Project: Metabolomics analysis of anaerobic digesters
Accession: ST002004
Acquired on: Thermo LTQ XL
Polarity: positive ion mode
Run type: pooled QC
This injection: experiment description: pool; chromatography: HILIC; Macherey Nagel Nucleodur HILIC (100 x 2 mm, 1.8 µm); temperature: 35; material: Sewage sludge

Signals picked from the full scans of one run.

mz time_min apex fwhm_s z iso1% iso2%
304.299 1.88 1.6e4 27 - - -
79.989 1.90 3.1e5 13 - - -
242.284 1.90 5.0e4 37 - - -
200.902 1.90 8.8e3 31 - - -
60.044 1.91 2.7e5 4 - - -
164.110 1.91 1.8e5 45 - - -
82.052 1.93 9.0e3 44 - - -
256.175 1.94 1.1e5 56 1 9 -
64.015 1.94 6.3e4 27 - - -
136.061 1.94 3.4e4 14 - - -
59.060 1.96 3.3e5 13 - - -
239.148 1.96 2.4e5 57 - - -
60.044 1.99 2.7e5 5 - - -
165.113 1.99 9.5e3 16 - - -
79.989 2.01 3.3e5 8 - - -
114.091 2.01 1.3e4 47 - - -
60.044 2.04 2.4e5 4 - - -
240.152 2.05 1.9e4 46 - - -
60.044 2.08 2.4e5 17 - - -
289.041 2.08 1.2e4 22 - - -
735.994 2.08 8.7e3 16 - - -
64.015 2.11 4.5e4 5 - - -
408.368 2.11 9.0e3 17 - - -
356.352 2.11 8.9e3 31 - - -
733.996 2.11 8.2e3 6 - - -
59.060 2.14 3.1e5 4 - - -
318.300 2.14 2.5e4 20 - - -
88.063 2.14 2.0e4 4 - - -
124.087 2.14 1.0e4 9 - - -
136.061 2.16 5.4e4 13 - - -
254.159 2.16 5.2e4 44 - - -
391.283 2.16 9.1e3 29 - - -
272.170 2.17 1.2e4 36 - - -
59.060 2.19 3.2e5 5 1 1 -
219.122 2.19 3.3e4 43 - - -
301.205 2.19 1.6e4 17 - - -
234.040 2.20 7.9e3 36 - - -
274.279 2.22 9.6e3 13 - - -
83.060 2.23 2.8e4 20 - - -
590.425 2.23 1.2e4 6 - - -
276.280 2.23 9.9e3 17 - - -
274.281 2.23 9.4e3 9 - - -
274.267 2.23 9.0e3 14 - - -
59.060 2.25 2.6e5 10 - - -
136.061 2.25 1.2e5 5 - - -
503.376 2.25 1.6e4 19 - - -
261.130 2.28 1.1e4 15 - - -
137.045 2.31 4.0e5 5 - - -
459.350 2.31 1.5e4 28 - - -
305.156 2.31 1.1e4 26 - - -
259.115 2.31 1.0e4 15 - - -
81.044 2.31 9.4e3 26 - - -
252.114 2.35 1.9e4 7 - - -
300.201 2.37 9.9e4 80 - - -
252.121 2.37 8.5e3 9 - - -
214.016 2.39 1.5e4 11 - - -
227.175 2.40 3.6e4 35 - - -
287.116 2.42 3.3e4 9 - - -
269.100 2.42 1.2e4 12 - - -
60.044 2.43 2.4e5 8 - - -
252.100 2.43 1.9e4 16 - - -
79.989 2.45 3.0e5 8 - - -
144.982 2.45 7.5e4 10 - - -
252.122 2.45 1.1e4 7 - - -
286.118 2.45 1.1e4 16 - - -
96.921 2.45 9.7e3 7 - - -
397.294 2.45 8.5e3 38 - - -
272.258 2.46 1.2e4 13 - - -
88.075 2.48 2.1e5 19 - - -
244.190 2.48 1.5e4 24 - - -
137.042 2.48 1.2e4 12 - - -
112.895 2.48 9.4e3 19 - - -
276.281 2.48 9.2e3 8 - - -
268.098 2.49 2.4e4 17 - - -
268.097 2.49 1.9e4 13 - - -
321.131 2.49 8.5e3 13 - - -
79.989 2.52 3.4e5 5 1 2 -
79.989 2.55 3.9e5 5 1 1 -
60.044 2.55 2.5e5 7 - - -
283.175 2.55 4.1e4 72 - - -
252.094 2.57 1.3e4 19 - - -
142.016 2.58 4.5e4 25 - - -
252.113 2.63 5.9e4 12 - - -
268.109 2.63 2.4e4 13 - - -
128.070 2.63 1.8e4 29 - - -
252.123 2.63 1.2e4 19 - - -
253.106 2.65 5.3e4 30 - - -
254.116 2.65 1.4e4 17 - - -
305.157 2.65 9.5e3 15 - - -
145.097 2.66 7.4e4 28 - - -
252.105 2.66 6.0e4 13 - - -
148.096 2.66 6.0e4 38 - - -
496.420 2.66 9.0e3 38 - - -
350.326 2.66 8.3e3 9 - - -
64.015 2.68 1.6e5 15 - - -
537.215 2.68 1.2e4 12 - - -
268.089 2.68 9.7e3 19 - - -
81.988 2.69 1.6e4 14 - - -
256.175 2.69 1.4e4 12 - - -
165.113 2.69 9.4e3 7 - - -
60.044 2.71 2.7e5 11 - - -
252.129 2.71 1.1e4 9 - - -
88.075 2.72 2.4e5 9 - - -
130.086 2.74 1.0e4 15 - - -
553.209 2.74 8.5e3 16 - - -
81.988 2.75 1.8e4 12 - - -
252.122 2.75 1.3e4 9 - - -
118.086 2.75 8.3e3 9 - - -
111.066 2.77 1.7e4 28 - - -
270.107 2.77 1.1e4 28 - - -
287.117 2.78 5.2e4 50 - - -
321.131 2.78 1.0e4 23 - - -
59.060 2.80 2.3e5 12 - - -
252.099 2.80 1.3e4 10 - - -
404.142 2.81 1.0e4 24 - - -
286.120 2.81 8.2e3 47 - - -
269.107 2.83 2.1e5 40 - - -
88.075 2.84 2.5e5 10 - - -
269.101 2.84 3.1e4 31 - - -
79.989 2.86 4.1e5 3 - - -
60.044 2.86 2.8e5 7 - - -
144.982 2.86 1.2e5 25 - - -
154.072 2.86 9.0e3 34 - - -
64.015 2.87 1.4e5 9 - - -
268.096 2.89 2.2e4 15 - - -
175.001 2.91 2.8e4 40 - - -
252.116 2.91 1.8e4 39 - - -
137.041 2.92 1.6e4 17 - - -
268.117 2.92 8.7e3 8 - - -
252.103 2.94 2.2e4 13 - - -
157.993 2.94 1.6e4 23 - - -
273.084 2.94 1.6e4 29 - - -
268.098 2.98 2.6e4 21 - - -
79.989 3.00 3.6e5 6 - - -
60.044 3.00 2.7e5 9 - - -
88.075 3.01 2.4e5 7 - - -
195.099 3.01 1.2e4 9 - - -
123.092 3.01 1.1e4 23 - - -
137.051 3.01 1.1e4 11 - - -
179.972 3.03 1.4e4 6 - - -
268.093 3.03 9.2e3 26 - - -
60.044 3.04 3.0e5 3 - - -
59.060 3.04 2.1e5 4 - - -
69.044 3.04 1.4e5 19 - - -
144.982 3.04 1.1e5 13 - - -
159.043 3.04 8.3e4 45 - - -
270.107 3.04 9.8e3 9 - - -
268.110 3.06 2.1e4 22 - - -
145.097 3.06 1.5e4 23 - - -
268.113 3.06 1.3e4 7 - - -
231.170 3.06 1.1e4 36 - - -
79.989 3.07 3.4e5 4 - - -
59.060 3.09 2.1e5 5 - - -
137.064 3.09 2.0e4 18 - - -
224.114 3.09 1.3e4 40 - - -
217.154 3.09 1.1e4 8 - - -
118.086 3.09 1.0e4 16 - - -
254.096 3.11 9.7e3 18 - - -
60.044 3.14 2.9e5 9 - - -
83.060 3.14 2.8e4 51 - - -
138.042 3.15 2.7e4 62 - - -
142.016 3.18 4.9e4 41 - - -
711.072 3.18 1.0e4 8 - - -
137.058 3.18 7.9e3 7 - - -
69.044 3.20 1.7e5 15 - - -
137.054 3.20 9.0e3 22 - - -
290.268 3.23 3.2e4 102 - - -
272.100 3.23 2.6e4 33 - - -
141.032 3.23 9.1e3 9 - - -
137.092 3.23 8.8e3 47 - - -
136.999 3.23 8.6e3 66 - - -
505.178 3.23 8.1e3 29 - - -
79.990 3.24 1.1e4 5 - - -
88.075 3.28 3.0e5 10 - - -
164.110 3.28 1.2e5 6 - - -
291.049 3.28 4.8e4 48 1 13 -
388.147 3.28 2.1e4 26 - - -
162.946 3.28 1.6e4 10 - - -
327.201 3.28 1.1e4 25 - - -
358.039 3.28 8.3e3 54 - - -
114.091 3.29 1.3e4 33 - - -
311.146 3.32 1.3e4 40 - - -
253.093 3.34 1.6e5 46 1 9 -
137.058 3.35 9.1e3 19 - - -
81.044 3.35 8.4e3 7 - - -
175.001 3.40 1.4e4 13 - - -
69.044 3.41 1.8e5 8 - - -
64.015 3.41 1.7e5 18 - - -
59.060 3.48 2.0e5 6 - - -
268.097 3.49 1.1e4 31 - - -
235.082 3.49 9.2e3 31 - - -
88.075 3.52 3.0e5 15 - - -
59.060 3.54 2.0e5 3 - - -
287.116 3.54 5.4e4 18 - - -
137.043 3.55 4.3e4 6 - - -
359.069 3.55 1.1e4 12 - - -
286.107 3.55 1.0e4 27 - - -
136.063 3.55 8.6e3 16 - - -
137.058 3.55 8.5e3 6 - - -
137.065 3.57 2.6e4 35 - - -
118.086 3.57 1.5e4 21 - - -
140.081 3.57 1.2e4 31 - - -
99.055 3.57 8.4e3 15 - - -
207.043 3.57 8.0e3 21 - - -
126.066 3.58 2.3e4 7 - - -
118.086 3.58 9.2e3 6 - - -
60.044 3.61 3.2e5 15 - - -
356.041 3.61 1.6e4 11 - - -
111.066 3.66 3.9e4 39 - - -
269.100 3.66 1.1e4 3 - - -
377.145 3.68 3.4e4 50 1 22 -
345.231 3.68 1.2e4 37 - - -
350.326 3.68 9.5e3 12 - - -
287.116 3.69 5.3e4 19 - - -
60.044 3.74 3.4e5 7 - - -
69.044 3.74 1.7e5 19 - - -
203.139 3.74 1.3e4 42 - - -
558.436 3.74 1.1e4 7 - - -
365.157 3.74 1.1e4 31 - - -
88.075 3.75 3.0e5 10 - - -
59.060 3.75 2.1e5 15 - - -
344.228 3.75 7.7e4 57 - - -
327.201 3.75 1.6e4 24 - - -
59.060 3.83 2.1e5 12 - - -
164.110 3.85 1.3e5 20 - - -
399.260 3.85 1.3e4 39 - - -
276.280 3.85 8.2e3 25 - - -
200.902 3.86 8.8e3 7 - - -
225.054 3.88 6.2e4 120 - - -
114.091 3.89 9.6e3 17 - - -
99.055 3.91 1.0e4 28 - - -
60.044 3.92 3.3e5 13 - - -
88.075 3.92 3.2e5 8 - - -
64.015 3.92 2.1e5 18 - - -
137.043 3.92 2.3e4 4 - - -
168.933 3.92 1.0e4 9 - - -
124.086 3.94 1.5e4 58 - - -
452.394 3.95 9.0e3 24 - - -
64.015 3.97 1.6e5 6 - - -
111.066 3.97 3.0e4 19 - - -
152.959 3.97 8.0e3 6 - - -
88.075 3.99 3.3e5 7 - - -
124.087 3.99 9.7e3 6 - - -
274.266 3.99 8.2e3 12 - - -
284.098 4.00 1.5e4 44 - - -
286.121 4.00 1.0e4 38 - - -
198.922 4.00 8.3e3 12 - - -
165.113 4.02 1.2e4 16 - - -
59.060 4.03 2.2e5 10 - - -
213.054 4.03 1.1e4 92 - - -
69.044 4.05 1.5e5 12 - - -
164.037 4.05 1.1e4 24 - - -
142.016 4.06 6.2e4 107 - - -
141.032 4.06 9.5e3 30 - - -
126.066 4.09 9.7e4 20 1 5 -
187.144 4.09 1.0e4 13 - - -
286.108 4.09 9.7e3 23 - - -
164.110 4.11 1.3e5 7 - - -
177.032 4.11 3.1e4 21 - - -
99.055 4.12 9.4e3 21 - - -
69.044 4.14 1.4e5 6 - - -
242.113 4.14 7.1e4 51 - - -
269.107 4.14 1.9e4 18 - - -
251.069 4.14 8.9e3 38 - - -
193.143 4.14 8.7e3 14 - - -
270.091 4.16 4.0e4 38 - - -
137.043 4.16 2.0e4 15 - - -
60.044 4.17 3.7e5 10 - - -
139.050 4.17 1.9e4 18 - - -
397.295 4.17 8.2e3 44 - - -
88.075 4.19 3.6e5 6 1 2 -
244.190 4.19 1.1e5 8 1 12 -
302.243 4.19 8.8e3 5 - - -
388.254 4.20 6.3e4 66 - - -
226.180 4.20 3.1e4 6 - - -
207.159 4.20 1.1e4 24 - - -
111.066 4.22 2.0e4 31 - - -
114.091 4.23 1.0e4 6 - - -
88.075 4.28 3.3e5 7 - - -
243.117 4.28 8.2e3 29 - - -
64.015 4.29 2.0e5 17 - - -
287.116 4.29 5.4e4 32 - - -
283.026 4.29 1.3e4 4 - - -
118.086 4.29 1.1e4 9 - - -
198.923 4.29 8.9e3 11 - - -
81.987 4.31 3.2e4 23 - - -
300.053 4.31 1.3e4 83 - - -
389.257 4.31 9.5e3 30 - - -
164.110 4.33 1.7e5 13 - - -
230.175 4.33 1.5e4 7 - - -
274.280 4.33 9.9e3 24 - - -
69.044 4.34 1.5e5 13 - - -
60.044 4.37 2.9e5 7 - - -
286.108 4.37 1.2e4 11 - - -
64.015 4.39 2.3e5 10 - - -
136.061 4.42 7.7e4 17 - - -
60.044 4.43 3.6e5 12 - - -
59.060 4.43 2.4e5 4 - - -
146.980 4.43 5.0e4 128 - - -
88.075 4.45 3.4e5 9 1 2 -
69.044 4.45 2.0e5 13 - - -
60.044 4.46 3.4e5 7 - - -
286.105 4.46 9.8e3 19 - - -
179.972 4.48 1.7e4 12 - - -
333.263 4.48 9.8e3 6 - - -
59.060 4.51 2.5e5 10 - - -
268.096 4.51 1.1e4 9 - - -
80.993 4.51 8.1e3 34 - - -
286.119 4.53 1.6e4 8 - - -
60.044 4.56 2.8e5 5 - - -
88.075 4.57 3.2e5 6 - - -
307.043 4.59 4.7e4 69 1 13 -
112.050 4.60 1.2e4 9 - - -
164.056 4.60 8.7e3 29 - - -
141.065 4.62 8.7e3 83 - - -
259.107 4.65 1.6e4 36 - - -
438.380 4.65 1.4e4 6 - - -
123.091 4.65 1.3e4 11 - - -
274.267 4.65 8.9e3 10 - - -
136.061 4.67 4.4e4 16 - - -
159.043 4.68 1.2e5 120 - - -
163.017 4.68 1.9e4 71 - - -
372.036 4.68 1.8e4 50 - - -
129.065 4.70 1.4e4 65 - - -
60.044 4.71 3.6e5 11 - - -
69.044 4.73 1.7e5 7 - - -
409.183 4.73 9.1e3 34 - - -
374.034 4.73 8.1e3 46 - - -
547.402 4.76 8.0e3 8 - - -
414.321 4.77 3.8e4 112 - - -
370.295 4.77 3.5e4 118 - - -
380.191 4.77 1.5e4 8 - - -
266.088 4.77 1.4e4 28 - - -
251.077 4.77 1.3e4 51 - - -
389.257 4.77 1.1e4 32 - - -
113.070 4.79 9.8e3 30 - - -
141.032 4.79 9.5e3 10 - - -
83.060 4.81 2.8e4 16 - - -
88.075 4.82 3.6e5 25 - - -
64.015 4.82 2.4e5 6 - - -
242.080 4.82 3.8e4 129 - - -
83.060 4.82 2.9e4 29 - - -
302.305 4.82 2.2e4 98 - - -
263.009 4.82 1.6e4 59 - - -
468.388 4.82 9.9e3 12 - - -
363.165 4.82 8.9e3 18 - - -
113.045 4.82 8.3e3 50 - - -
59.060 4.84 3.0e5 15 1 2 -
101.071 4.84 5.8e4 98 - - -
151.096 4.84 1.4e4 108 - - -
274.267 4.84 1.1e4 9 - - -
152.959 4.87 8.9e3 13 - - -
59.060 4.88 2.7e5 3 - - -
144.982 4.88 2.4e5 44 - - -
114.091 4.88 1.4e4 44 - - -
199.180 4.88 1.0e4 72 - - -
415.324 4.90 1.1e4 26 - - -
103.955 4.91 1.4e4 6 - - -
199.038 4.91 1.1e4 59 - - -
60.044 4.93 3.1e5 5 - - -
161.091 4.93 1.8e4 31 - - -
123.092 4.93 1.2e4 8 - - -
177.032 4.94 4.3e4 72 - - -
372.347 4.94 1.7e4 58 - - -
526.430 4.94 1.2e4 7 - - -
300.965 4.94 1.2e4 23 - - -
268.096 4.96 1.5e4 13 - - -
89.079 4.96 8.6e3 17 - - -
60.044 4.99 3.5e5 6 - - -
286.108 4.99 1.0e4 7 - - -
81.044 4.99 1.0e4 30 - - -
308.095 5.01 9.4e3 11 - - -
143.081 5.02 1.4e4 50 - - -
59.060 5.04 3.0e5 6 - - -
260.933 5.04 9.5e3 27 - - -
88.075 5.05 3.1e5 6 - - -
144.982 5.05 2.8e5 8 - - -
175.107 5.05 1.4e4 17 - - -
64.015 5.07 2.5e5 9 - - -
69.044 5.07 1.9e5 12 - - -
165.113 5.08 1.2e4 24 - - -
105.042 5.08 7.9e3 23 - - -
151.096 5.10 1.5e4 22 - - -
88.075 5.13 3.2e5 39 1 2 -
112.050 5.13 2.3e5 6 - - -
103.955 5.13 8.2e3 17 - - -
172.133 5.13 7.9e3 20 - - -
288.110 5.14 6.1e4 83 1 11 -
113.071 5.14 1.1e4 19 - - -
59.060 5.16 3.1e5 6 - - -
74.096 5.16 4.1e4 17 - - -
79.990 5.16 1.3e4 6 - - -
512.414 5.16 8.4e3 24 - - -
441.343 5.17 1.3e4 16 - - -
325.072 5.17 1.1e4 23 - - -
60.044 5.19 3.5e5 7 - - -
64.015 5.19 2.1e5 6 - - -
114.091 5.19 1.5e4 16 - - -
159.043 5.20 7.4e4 17 - - -
124.086 5.22 1.2e4 25 - - -
